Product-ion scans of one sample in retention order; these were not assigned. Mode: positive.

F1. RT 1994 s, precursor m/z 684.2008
mz[266.990]=4
mz[341.085]=41
mz[355.032]=25
mz[358.841]=4
mz[429.038]=100
mz[637.702]=5
mz[666.469]=8
mz[666.976]=3

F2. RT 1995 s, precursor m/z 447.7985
mz[235.001]=6
mz[293.130]=4
mz[343.013]=12
mz[357.192]=7
mz[380.043]=4
mz[387.855]=4
mz[401.807]=13
mz[408.946]=4
mz[429.869]=15
mz[430.981]=100
mz[431.695]=9
mz[432.227]=8

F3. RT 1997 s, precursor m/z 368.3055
mz[220.909]=4
mz[228.091]=5
mz[235.045]=13
mz[236.000]=4
mz[252.273]=4
mz[300.910]=10
mz[310.134]=10
mz[322.727]=3
mz[323.865]=9
mz[325.854]=10
mz[327.116]=100
mz[331.137]=7
mz[331.952]=13
mz[332.909]=3
mz[349.273]=4
mz[349.866]=24

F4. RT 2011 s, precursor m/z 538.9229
mz[283.031]=18
mz[300.678]=5
mz[470.732]=12
mz[479.353]=9
mz[505.146]=10
mz[508.433]=25
mz[515.855]=6
mz[520.832]=100
mz[521.842]=15

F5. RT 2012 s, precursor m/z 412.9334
mz[129.000]=5
mz[171.000]=7
mz[252.909]=6
mz[301.145]=100
mz[306.182]=5
mz[344.982]=32
mz[355.000]=4
mz[366.851]=31
mz[375.182]=5
mz[394.101]=32
mz[394.863]=37

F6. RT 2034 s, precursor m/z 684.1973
mz[340.985]=31
mz[355.067]=15
mz[428.925]=100

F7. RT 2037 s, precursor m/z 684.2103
mz[206.979]=3
mz[220.984]=5
mz[266.981]=4
mz[341.024]=30
mz[355.050]=18
mz[428.974]=100
mz[445.009]=3
mz[576.634]=3
mz[637.557]=4

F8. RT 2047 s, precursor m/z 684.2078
mz[221.005]=4
mz[266.908]=4
mz[281.015]=3
mz[340.975]=30
mz[355.112]=39
mz[358.761]=5
mz[428.975]=100
mz[666.738]=8

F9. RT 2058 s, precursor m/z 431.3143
mz[175.113]=4
mz[341.019]=16
mz[342.022]=18
mz[342.895]=100
mz[387.191]=3
mz[412.942]=6

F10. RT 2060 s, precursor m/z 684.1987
mz[207.052]=3
mz[267.004]=8
mz[341.000]=32
mz[355.139]=16
mz[428.439]=5
mz[428.966]=100
mz[666.880]=5

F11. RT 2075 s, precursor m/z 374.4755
mz[237.145]=13
mz[253.040]=12
mz[275.182]=5
mz[301.870]=19
mz[306.909]=5
mz[312.223]=12
mz[314.045]=19
mz[314.953]=12
mz[327.874]=12
mz[328.928]=52
mz[333.182]=5
mz[355.777]=11
mz[357.129]=16
mz[358.066]=100

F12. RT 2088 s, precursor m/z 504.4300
mz[221.092]=13
mz[280.973]=96
mz[282.017]=100
mz[299.368]=8
mz[299.958]=7
mz[341.179]=12
mz[341.970]=19
mz[367.898]=8
mz[414.809]=8
mz[415.895]=43
mz[424.228]=4
mz[436.818]=12
mz[457.786]=10
mz[459.178]=12
mz[485.941]=15

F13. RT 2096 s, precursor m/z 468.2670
mz[255.182]=6
mz[308.091]=6
mz[377.773]=14
mz[408.829]=28
mz[421.826]=26
mz[427.091]=8
mz[440.043]=18
mz[449.262]=25
mz[450.029]=100
mz[451.240]=23

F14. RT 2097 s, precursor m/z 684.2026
mz[221.005]=4
mz[341.041]=35
mz[355.105]=25
mz[429.046]=100

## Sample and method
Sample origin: Mus musculus
Mass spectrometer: LTQ-FT Thermo Scientific
Preparation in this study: Lipid droplets isolated from mouse liver, lipids extracted, diluted 1:50 for TG and 1:3 for phospholipids; reverse-phase C18 UHPLC (Hypersil GOLD) with positive ESI on LTQ-FT Ultra.
Sample: method: TG positive mode LC-MS, LTQ ion trap; material: hepatocyte lipid droplets; genotype: wild type; treatment: fed high-fat diet
Project: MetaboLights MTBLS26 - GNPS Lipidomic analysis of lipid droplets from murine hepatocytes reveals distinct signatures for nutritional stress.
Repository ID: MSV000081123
